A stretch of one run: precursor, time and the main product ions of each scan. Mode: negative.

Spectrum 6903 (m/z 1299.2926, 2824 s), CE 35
| m/z | rel. int. |
|---|---|
| 714.297 | 100 |
| 605.232 | 84 |
| 962.413 | 28 |
| 796.543 | 27 |
| 857.519 | 26 |
| 1170.401 | 22 |
| 1032.143 | 20 |
| 1282.247 | 12 |

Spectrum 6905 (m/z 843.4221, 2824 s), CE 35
| m/z | rel. int. |
|---|---|
| 825.581 | 100 |
| 667.423 | 50 |
| 505.391 | 23 |
| 824.468 | 17 |
| 799.233 | 10 |
| 783.636 | 9 |
| 763.483 | 7 |
| 343.350 | 5 |
| 665.618 | 4 |
| 503.498 | 4 |

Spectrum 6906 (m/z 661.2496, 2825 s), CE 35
| m/z | rel. int. |
|---|---|
| 617.414 | 100 |
| 643.378 | 38 |
| 563.303 | 38 |
| 387.160 | 19 |
| 410.754 | 18 |
| 515.509 | 12 |
| 305.366 | 12 |
| 615.411 | 11 |
| 533.468 | 10 |
| 497.500 | 9 |
| 413.446 | 9 |
| 521.395 | 9 |
| 345.416 | 9 |
| 343.183 | 7 |
| 417.173 | 7 |
| 599.485 | 7 |
| 481.544 | 7 |
| 579.326 | 6 |

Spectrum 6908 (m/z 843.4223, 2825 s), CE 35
| m/z | rel. int. |
|---|---|
| 825.361 | 100 |
| 667.598 | 36 |
| 505.527 | 15 |
| 799.306 | 9 |
| 666.862 | 7 |

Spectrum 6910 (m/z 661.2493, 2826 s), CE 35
| m/z | rel. int. |
|---|---|
| 617.418 | 100 |
| 643.360 | 5 |
| 629.579 | 4 |

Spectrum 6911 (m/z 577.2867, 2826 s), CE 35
| m/z | rel. int. |
|---|---|
| 531.298 | 100 |
| 269.103 | 16 |
| 373.262 | 15 |
| 517.508 | 15 |
| 491.785 | 14 |
| 503.204 | 12 |
| 445.310 | 9 |
| 420.350 | 9 |
| 483.239 | 7 |
| 414.336 | 7 |
| 431.134 | 6 |
| 473.510 | 6 |
| 547.358 | 5 |
| 425.170 | 5 |
| 217.180 | 4 |

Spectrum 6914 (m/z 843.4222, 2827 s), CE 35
| m/z | rel. int. |
|---|---|
| 825.553 | 100 |
| 667.619 | 42 |
| 505.511 | 19 |
| 824.583 | 16 |
| 799.307 | 16 |
| 763.413 | 7 |
| 343.320 | 5 |
| 807.462 | 5 |
| 781.593 | 5 |

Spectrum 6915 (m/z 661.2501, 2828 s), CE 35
| m/z | rel. int. |
|---|---|
| 617.423 | 100 |
| 642.954 | 7 |
| 386.966 | 5 |

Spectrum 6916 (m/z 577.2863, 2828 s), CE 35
| m/z | rel. int. |
|---|---|
| 269.109 | 100 |
| 517.384 | 54 |
| 535.282 | 20 |
| 373.122 | 20 |
| 431.406 | 19 |
| 559.480 | 18 |
| 373.848 | 15 |
| 530.639 | 14 |
| 387.135 | 10 |
| 415.359 | 9 |
| 533.286 | 9 |
| 423.940 | 8 |
| 413.127 | 7 |
| 352.940 | 7 |
| 509.094 | 7 |
| 383.321 | 6 |
| 452.698 | 6 |
| 456.965 | 6 |

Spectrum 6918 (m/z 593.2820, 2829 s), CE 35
| m/z | rel. int. |
|---|---|
| 299.099 | 100 |
| 284.079 | 19 |

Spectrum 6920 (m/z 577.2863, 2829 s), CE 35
| m/z | rel. int. |
|---|---|
| 269.194 | 100 |
| 517.341 | 94 |
| 535.320 | 48 |
| 373.292 | 30 |
| 503.415 | 20 |
| 413.670 | 17 |
| 431.172 | 14 |
| 531.450 | 12 |
| 445.144 | 12 |
| 416.362 | 10 |
| 533.114 | 9 |
| 559.132 | 9 |
| 560.351 | 8 |
| 485.343 | 8 |
| 502.325 | 7 |
| 532.092 | 7 |
| 415.506 | 7 |
| 307.253 | 7 |

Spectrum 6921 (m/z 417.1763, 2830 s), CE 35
| m/z | rel. int. |
|---|---|
| 371.088 | 100 |
| 212.918 | 95 |
| 243.120 | 69 |
| 355.412 | 67 |
| 373.144 | 44 |
| 315.154 | 37 |
| 198.073 | 21 |
| 277.887 | 18 |
| 234.009 | 16 |
| 288.240 | 14 |
| 329.094 | 12 |
| 389.402 | 10 |
| 269.227 | 9 |
| 343.189 | 9 |
| 311.181 | 9 |
| 297.208 | 9 |
| 396.807 | 8 |
| 241.215 | 8 |

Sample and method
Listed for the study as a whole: Petroselinum crispum, blank sample
Mass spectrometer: LTQ-FT (Thermo Fisher Scientific)
Sample: organism: Petroselinum crispum; treatment: cultivation shelf grown, 34S labeled; tissue: shoot
Dataset: LC-MS analysis of parsley
